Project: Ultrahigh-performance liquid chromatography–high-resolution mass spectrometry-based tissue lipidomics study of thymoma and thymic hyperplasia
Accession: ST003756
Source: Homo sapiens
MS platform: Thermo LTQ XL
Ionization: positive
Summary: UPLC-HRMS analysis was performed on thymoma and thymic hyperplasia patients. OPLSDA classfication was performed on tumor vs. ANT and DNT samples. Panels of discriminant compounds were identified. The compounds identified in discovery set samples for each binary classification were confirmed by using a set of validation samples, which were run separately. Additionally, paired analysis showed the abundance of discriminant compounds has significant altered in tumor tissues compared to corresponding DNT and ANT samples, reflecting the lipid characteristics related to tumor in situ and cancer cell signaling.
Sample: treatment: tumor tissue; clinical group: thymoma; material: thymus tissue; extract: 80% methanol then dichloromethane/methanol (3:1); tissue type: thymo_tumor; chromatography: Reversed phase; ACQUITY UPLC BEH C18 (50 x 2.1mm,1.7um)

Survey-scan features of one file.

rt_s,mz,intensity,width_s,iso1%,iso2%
625,801.635,2.0e4,6,-,-
625,610.561,1.8e4,14,-,-
626,655.468,1.6e4,19,-,-
627,774.563,6.2e4,15,-,-
627,198.165,4.1e4,12,-,-
627,775.627,3.7e4,17,-,-
627,613.549,1.8e4,13,-,-
627,429.451,1.8e4,17,-,-
627,804.588,7.1e4,13,-,-
627,810.630,2.0e4,17,-,-
627,617.501,1.6e4,11,-,-
628,174.160,2.9e4,28,-,-
628,382.331,2.4e4,52,-,-
629,772.591,2.7e4,9,-,-
629,775.565,2.5e4,16,-,-
629,787.642,2.2e4,13,-,-
629,636.575,2.0e4,10,-,-
629,384.335,2.0e4,22,-,-
629,636.532,2.0e4,13,-,-
629,384.358,1.8e4,29,-,-
630,798.622,6.5e4,21,21,-
630,875.669,2.9e4,16,-,-
630,798.539,1.6e4,27,-,-
631,228.196,2.6e4,20,-,-
631,822.598,2.5e4,13,48,-
631,788.633,2.4e4,6,-,-
631,704.567,2.1e4,13,-,-
632,422.302,7.2e4,23,21,-
632,805.592,3.6e4,15,26,-
633,874.666,4.4e4,20,-,-
633,746.641,2.3e4,15,-,-
633,636.583,1.8e4,13,-,-
634,338.342,7.5e4,29,-,-
634,429.404,6.1e4,23,26,-
634,734.603,2.5e4,18,-,-
634,639.564,2.3e4,13,-,-
636,659.493,1.6e4,11,-,-
636,788.590,4.1e4,5,-,-
636,407.332,3.0e4,17,-,-
636,746.568,2.6e4,9,-,-
